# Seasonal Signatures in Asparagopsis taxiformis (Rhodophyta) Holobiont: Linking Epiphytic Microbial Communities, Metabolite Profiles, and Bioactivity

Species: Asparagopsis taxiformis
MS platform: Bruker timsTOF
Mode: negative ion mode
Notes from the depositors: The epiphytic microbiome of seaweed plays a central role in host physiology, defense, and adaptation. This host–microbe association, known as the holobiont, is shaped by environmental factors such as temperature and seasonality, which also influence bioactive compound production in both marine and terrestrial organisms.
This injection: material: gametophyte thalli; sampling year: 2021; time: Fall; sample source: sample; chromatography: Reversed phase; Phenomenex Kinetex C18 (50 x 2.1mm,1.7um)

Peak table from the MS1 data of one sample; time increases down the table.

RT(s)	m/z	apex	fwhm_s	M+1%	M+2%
529	497.3402	1.3e3	25	-	-
532	428.3384	4.1e3	7	-	-
532	350.3068	3.6e3	16	-	-
532	683.3913	2.8e3	12	-	-
532	468.2341	1.3e3	32	-	-
532	377.2953	1.2e3	10	-	-
533	447.3475	3.7e3	6	-	-
533	127.0017	1.5e3	23	-	-
536	467.2318	3.5e3	67	-	-
536	236.1056	1.5e3	63	-	-
538	431.3165	3.7e3	10	-	-
539	621.4041	4.0e3	10	-	-
539	439.1719	3.3e3	6	-	-
539	184.8829	2.1e3	13	-	-
539	495.3184	2.0e3	13	-	-
539	423.0272	2.0e3	65	-	-
539	182.8856	1.6e3	13	-	-
539	425.1848	1.2e3	12	-	-
541	495.3695	1.7e3	12	-	-
543	751.1730	3.5e3	8	-	-
543	749.1742	2.3e3	8	-	-
543	691.1522	2.1e3	8	-	-
543	753.1713	1.8e3	8	-	-
544	577.0434	4.7e3	21	-	-
544	599.0036	4.1e3	8	-	-
544	579.0414	3.9e3	10	-	-
544	593.0132	3.2e3	12	-	-
544	575.0462	2.5e3	23	-	-
544	581.0389	1.8e3	14	-	-
546	435.2985	1.4e3	10	-	-
546	380.7141	1.3e3	12	-	-
548	367.1626	1.4e3	33	-	-
549	262.8212	1.3e3	48	-	-
549	470.2615	1.3e3	14	-	-
551	755.6395	4.2e3	7	64	-
551	349.2364	4.0e3	9	-	-
551	689.5205	3.6e3	9	-	-
551	496.2817	3.0e3	33	-	-
551	587.4514	2.2e3	7	-	-
551	456.2714	1.7e3	35	-	-
551	490.1917	1.4e3	14	-	-
551	679.2773	1.4e3	7	-	-
553	476.2755	3.7e3	31	-	-
553	468.2253	3.5e3	7	-	-
553	559.2141	3.2e3	7	-	-
553	573.2292	3.1e3	11	-	-
553	410.2661	2.3e3	68	-	-
553	305.0029	1.8e3	16	-	-
553	678.2757	1.7e3	28	-	-
555	370.3042	2.4e3	20	-	-
557	711.4224	3.9e3	9	47	-
557	236.9163	1.3e3	22	-	-
558	697.4064	3.8e3	11	41	-
558	556.3022	2.3e3	26	-	-
560	489.1896	4.0e3	52	-	-
560	487.1916	3.5e3	54	-	-
560	447.2389	2.2e3	46	-	-
560	332.2955	1.5e3	21	-	-
560	405.0362	1.4e3	25	-	-
562	713.4361	2.4e3	11	-	-
564	186.9265	4.1e3	7	-	-
564	369.3373	1.6e3	11	-	-
567	130.9984	3.3e3	14	-	-
567	539.2860	2.5e3	7	-	-
567	743.4130	2.2e3	25	-	-
567	127.0017	1.4e3	26	-	-
569	214.8351	4.3e3	162	-	-
569	715.4181	2.5e3	11	-	-
569	443.1417	1.5e3	18	-	-
569	730.6287	1.3e3	34	-	-
571	435.2974	1.7e3	41	-	-
571	497.3406	1.4e3	36	-	-
573	611.4319	2.9e3	8	-	-
573	713.4033	2.1e3	9	-	-
573	264.8195	1.3e3	34	-	-
573	236.1055	1.3e3	20	-	-
575	635.2815	3.7e3	7	-	-
575	652.2862	2.9e3	9	-	-
575	488.2575	2.5e3	7	-	-
575	297.2797	2.3e3	11	-	-
575	701.4420	2.0e3	7	-	-
575	729.3963	1.3e3	9	-	-
576	715.4569	3.9e3	13	52	-
576	475.3427	2.3e3	20	-	-
576	612.2721	1.8e3	7	-	-
576	638.2704	1.7e3	9	-	-
576	130.9443	1.4e3	20	-	-
578	734.3096	1.7e3	7	-	-
578	507.3687	1.7e3	15	-	-
580	328.2862	2.7e3	7	-	-
580	433.3324	2.1e3	15	-	-
580	476.3410	2.0e3	9	-	-
584	478.3550	4.4e3	11	-	-
584	647.1780	4.1e3	7	-	-
587	841.3136	4.8e3	12	-	-
587	537.3816	3.4e3	7	-	-
587	184.8831	2.1e3	16	-	-
587	587.2400	1.2e3	20	-	-
589	843.3236	1.2e3	11	-	-
591	634.2786	1.8e3	7	-	-
593	713.4015	3.7e3	11	-	-
593	669.6217	2.8e3	9	-	-
593	601.2324	1.8e3	7	-	-
593	511.2605	1.7e3	73	-	-
594	488.2571	4.5e3	11	-	-
594	612.2724	4.1e3	11	-	-
594	536.2949	3.7e3	14	-	-
594	305.0035	3.3e3	13	-	-
594	345.0158	2.8e3	13	-	-
594	409.4052	2.2e3	51	-	-
594	468.2501	2.1e3	7	-	-
594	448.2443	2.0e3	7	-	-
594	648.2479	1.9e3	7	-	-
594	456.2698	1.7e3	13	-	-
594	825.3203	1.1e3	11	-	-
596	621.1032	3.0e3	9	-	-
596	703.2984	1.9e3	11	-	-
596	656.2964	1.4e3	7	-	-
598	285.1265	4.0e3	29	-	-
601	627.5205	4.5e3	118	-	-
601	465.3075	2.5e3	70	-	-
601	661.4392	1.8e3	18	-	-
603	505.3899	2.3e3	11	-	-
603	649.2995	2.0e3	11	-	-
603	720.3218	1.3e3	9	-	-
605	442.2652	1.9e3	44	-	-
605	383.3172	1.6e3	13	-	-
607	596.9675	3.9e3	7	-	-
607	855.3299	3.6e3	9	-	-
607	702.3049	1.7e3	15	-	-
607	381.3739	1.5e3	22	-	-
611	326.2710	2.0e3	7	-	-
611	731.3952	1.5e3	13	-	-
613	103.0038	4.1e3	11	-	-
613	857.3446	3.3e3	9	-	-
613	729.3953	1.4e3	11	-	-
614	626.2711	4.7e3	17	-	-
614	734.3088	3.0e3	8	-	-
616	453.3946	3.3e3	22	-	-
616	628.5241	2.2e3	127	-	-
616	614.5081	1.5e3	35	-	-
618	755.5666	2.6e3	8	-	-
620	507.3694	3.0e3	11	-	-
620	478.3581	2.3e3	11	-	-
622	367.3581	3.4e3	19	-	-
622	476.3383	3.0e3	15	-	-
622	695.3910	2.6e3	11	-	-
622	663.5190	1.7e3	24	-	-
624	825.5724	4.2e3	19	60	-
624	365.2649	3.2e3	52	-	-
626	839.5889	4.1e3	17	45	-
628	443.3536	3.5e3	8	-	-
628	405.0369	2.6e3	17	-	-
628	517.2889	2.3e3	19	-	-
628	815.5437	1.9e3	13	-	-
628	641.3063	1.8e3	8	-	-
628	556.3038	1.7e3	30	-	-
628	585.5271	1.3e3	15	-	-
628	340.3300	1.2e3	11	-	-
630	555.2678	4.6e3	79	-	-
630	182.9890	4.4e3	179	-	-
630	678.2771	4.1e3	17	-	-
630	351.2032	3.9e3	123	-	-
630	549.4231	1.4e3	34	-	-
630	651.5215	1.3e3	17	-	-
630	637.5060	1.2e3	9	-	-
631	665.3807	4.4e3	9	-	-
631	625.3886	3.6e3	9	-	-
631	729.4316	3.5e3	39	43	-
631	556.2673	3.1e3	15	-	-
631	855.3278	1.7e3	11	-	-
633	743.4129	2.3e3	26	-	-
635	662.3274	2.4e3	13	-	-
635	745.4099	2.0e3	13	-	-
637	615.3648	2.7e3	30	-	-
637	725.4030	2.2e3	11	-	-
637	323.2962	1.6e3	11	-	-
639	328.2856	4.2e3	11	-	-
639	715.4193	2.9e3	13	-	-
639	144.9647	2.0e3	116	-	-
641	832.3233	4.8e3	30	42	-
641	818.3080	4.6e3	34	42	-
641	130.9443	3.6e3	26	-	-
641	495.2481	3.2e3	8	-	-
641	497.2463	2.9e3	8	-	-
641	687.5066	2.3e3	8	-	-
641	395.3891	1.6e3	13	-	-
641	487.3656	1.2e3	13	-	-
643	726.2608	4.0e3	9	-	-
643	701.4030	3.6e3	15	-	-
643	731.4387	2.0e3	52	-	-
644	141.0172	1.9e3	26	-	-
644	708.2499	1.8e3	15	-	-
644	237.0986	1.6e3	34	-	-
644	834.6801	1.5e3	11	-	-
644	511.2608	1.5e3	8	-	-
644	523.3347	1.3e3	22	-	-
646	172.8430	3.9e3	88	-	-
646	425.3640	3.2e3	11	-	-
646	614.3583	2.5e3	105	-	-
646	737.5226	2.4e3	31	-	-
646	174.8411	2.0e3	78	-	-
646	687.4212	2.0e3	9	-	-
646	236.1059	1.4e3	13	-	-
646	425.1853	1.3e3	21	-	-
648	655.3980	3.1e3	11	-	-
648	787.5578	2.9e3	26	52	-
648	741.4331	2.6e3	39	-	-
648	353.3428	2.5e3	19	-	-
648	653.5917	2.2e3	34	-	-
648	481.3025	2.0e3	124	-	-
650	196.8429	4.2e3	8	-	-
650	769.5477	3.3e3	19	52	-
652	591.4310	2.2e3	45	-	-
652	759.4440	2.1e3	17	-	-
652	761.6202	1.6e3	19	-	-
654	698.5937	4.2e3	32	46	-
654	232.9251	3.8e3	9	-	-
656	320.9985	4.2e3	11	-	-
656	359.0157	3.6e3	11	-	-
656	839.3354	3.2e3	7	-	-
656	718.7567	2.5e3	11	-	-
656	848.5061	2.4e3	7	-	-
656	704.9474	2.4e3	11	-	-
656	792.3526	2.3e3	9	-	-
656	517.2811	2.2e3	42	-	-
656	739.4170	2.2e3	22	-	-
656	773.5393	2.0e3	23	-	-
656	706.0122	1.8e3	13	-	-
656	757.4642	1.8e3	7	-	-
657	755.5279	4.6e3	27	57	53
657	537.3923	4.5e3	34	41	34
657	419.1515	4.2e3	41	-	-
657	515.2816	4.2e3	32	-	-
657	221.0672	3.9e3	55	-	-
657	740.2181	3.8e3	13	-	-
657	357.3197	3.7e3	38	-	-
657	759.6173	3.6e3	54	73	-
657	738.2200	3.6e3	13	-	-
657	121.0296	3.5e3	22	-	-
657	657.3350	3.4e3	36	61	-
657	718.7055	3.2e3	9	-	-
657	485.2715	3.2e3	57	-	-
657	704.8679	3.2e3	13	-	-
657	755.4262	3.2e3	19	53	80
657	845.6368	3.0e3	41	66	-
657	719.4506	3.0e3	19	77	-
657	704.9375	3.0e3	13	-	-
657	719.7269	2.9e3	9	-	-
657	694.6358	2.8e3	25	56	-
657	553.3117	2.8e3	69	-	-
657	718.9315	2.7e3	9	-	-
657	718.7225	2.7e3	13	-	-
657	704.9132	2.7e3	11	78	-
657	718.6754	2.6e3	9	-	-
657	704.8060	2.6e3	11	102	-
657	288.7787	2.6e3	38	-	-
657	718.8616	2.6e3	9	115	-
657	708.6513	2.5e3	31	-	-
657	719.8599	2.5e3	8	80	-
657	719.8131	2.5e3	13	-	-
657	705.7786	2.5e3	13	88	-
657	771.4422	2.4e3	26	-	-
657	618.2816	2.4e3	15	-	-
657	718.7964	2.4e3	13	143	-
657	682.6345	2.3e3	42	-	-
657	746.3470	2.3e3	20	-	-
657	726.6251	2.3e3	32	-	-
657	170.8451	2.3e3	62	-	-
657	797.5548	2.2e3	22	-	-
657	704.4627	2.1e3	7	132	-
657	720.0494	2.1e3	9	141	-
657	728.6397	2.0e3	29	-	-
657	614.5087	1.9e3	40	-	-
657	725.4987	1.9e3	18	-	-
657	526.3128	1.9e3	67	-	-
657	720.0816	1.8e3	9	-	-
657	720.1690	1.8e3	9	-	-
657	827.5827	1.6e3	15	-	-
659	597.4891	4.8e3	25	-	-
659	721.4987	4.6e3	27	51	96
659	718.5760	4.4e3	17	63	-
659	479.3064	4.3e3	36	-	-
659	825.5723	4.2e3	15	39	-
659	719.6123	4.0e3	17	-	-
659	403.3250	4.0e3	83	-	-
659	647.3066	3.8e3	24	-	-
659	737.4689	3.8e3	37	65	-
659	299.0448	3.5e3	70	-	-
659	705.5062	3.3e3	15	76	-
659	705.6417	3.2e3	13	-	-
659	718.8265	3.1e3	16	82	-
659	719.0279	3.0e3	13	73	-
659	705.7078	3.0e3	11	67	-
659	704.9033	3.0e3	15	-	-
659	548.4245	3.0e3	87	-	-
659	719.8792	2.9e3	13	-	-
659	704.8861	2.9e3	13	-	-
659	704.6726	2.9e3	13	97	-
659	443.1416	2.9e3	68	-	-
659	719.6536	2.9e3	11	81	-
659	717.5728	2.9e3	26	-	-
659	539.3266	2.9e3	62	-	-
659	704.8337	2.8e3	13	-	-
659	555.3097	2.8e3	61	-	-
659	510.2632	2.8e3	126	-	-
659	669.6044	2.8e3	36	-	-
659	718.6610	2.8e3	13	105	-
659	704.7017	2.7e3	13	-	-
659	705.7472	2.7e3	11	-	-
659	732.3305	2.7e3	24	-	-
659	735.5268	2.7e3	51	-	-
659	383.1749	2.7e3	81	-	-
659	455.2716	2.6e3	50	-	-
659	719.6879	2.6e3	13	85	-
659	704.7657	2.6e3	11	122	-
659	141.0171	2.4e3	18	-	-
659	174.0775	2.4e3	27	-	-
659	585.3602	2.3e3	55	-	-
659	719.9097	2.3e3	13	-	-
659	719.9267	2.3e3	11	-	-
659	839.5880	2.3e3	13	-	-
659	680.6192	2.3e3	32	-	-
659	421.1489	2.1e3	82	-	-
659	681.4900	2.1e3	18	-	-
659	514.2735	2.1e3	11	-	-
659	199.1703	2.1e3	80	-	-
659	633.2869	2.1e3	108	-	-
659	601.3552	2.0e3	36	-	-
659	884.5477	2.0e3	19	-	-
659	363.1850	2.0e3	100	-	-
659	732.5915	1.9e3	42	-	-
659	418.3429	1.9e3	55	-	-
659	645.5132	1.9e3	65	-	-
659	487.2687	1.9e3	59	-	-
659	773.6334	1.8e3	33	-	-
659	531.3726	1.7e3	61	-	-
659	706.2207	1.7e3	9	-	-
659	343.2676	1.6e3	55	-	-
659	753.5469	1.5e3	17	-	-
661	793.3466	4.8e3	13	45	-
661	765.5556	4.6e3	20	57	-
661	452.0172	4.1e3	8	-	-
661	727.4523	3.7e3	7	-	-
661	611.3839	3.4e3	35	49	-
661	799.5559	2.6e3	22	-	-
661	821.5435	2.6e3	22	67	-
661	747.5442	2.5e3	39	-	-
661	411.1696	2.4e3	154	-	-
661	850.5046	2.3e3	23	-	-
661	733.4349	2.1e3	98	-	-
661	714.3390	2.1e3	13	-	-
661	742.6201	1.5e3	11	-	-
663	525.3107	4.8e3	62	-	-
663	682.3344	4.7e3	11	-	-
663	411.3845	4.5e3	7	-	-
663	613.5052	3.9e3	89	-	-
663	307.1957	3.6e3	83	-	-
663	561.4388	2.7e3	40	-	-
663	773.4577	2.6e3	24	-	-
663	550.3854	2.5e3	79	-	-
663	779.5726	2.2e3	47	-	-
663	871.3604	2.1e3	11	-	-
663	603.4748	1.8e3	22	-	-
663	755.5659	1.8e3	29	-	-
665	791.5414	3.0e3	32	-	-
665	383.3534	2.2e3	12	-	-
665	311.1174	2.0e3	108	-	-
665	840.4772	2.0e3	28	-	-
665	171.1026	1.8e3	14	-	-
665	129.0557	1.7e3	54	-	-
665	264.8197	1.6e3	6	-	-
665	480.3071	1.5e3	6	-	-
667	114.9343	4.3e3	54	-	-
667	736.5290	1.7e3	46	-	-
667	631.2894	1.4e3	12	-	-
668	692.2648	3.4e3	7	-	-
668	127.0015	2.7e3	72	-	-
668	262.8388	1.9e3	5	-	-
668	536.3827	1.7e3	13	-	-
669	218.8310	4.6e3	25	-	-
672	343.0199	4.3e3	6	-	-
672	609.4531	3.0e3	6	-	-
672	919.4446	1.4e3	5	-	-
673	130.9442	3.5e3	35	-	-
673	671.4269	2.8e3	5	-	-
673	437.4364	2.4e3	25	-	-
674	302.9878	3.0e3	13	-	-
674	254.9867	1.7e3	8	-	-
677	483.3250	4.7e3	5	-	-
678	483.3483	2.7e3	12	-	-
681	326.2706	3.0e3	13	-	-
683	476.2761	4.0e3	12	-	-
683	391.0213	3.2e3	9	-	-
683	405.0368	2.3e3	9	-	-
683	680.3175	2.0e3	13	-	-
683	708.2528	1.7e3	7	-	-
683	703.2990	1.7e3	8	-	-
684	529.4626	3.4e3	43	45	-
684	496.2822	3.3e3	12	-	-
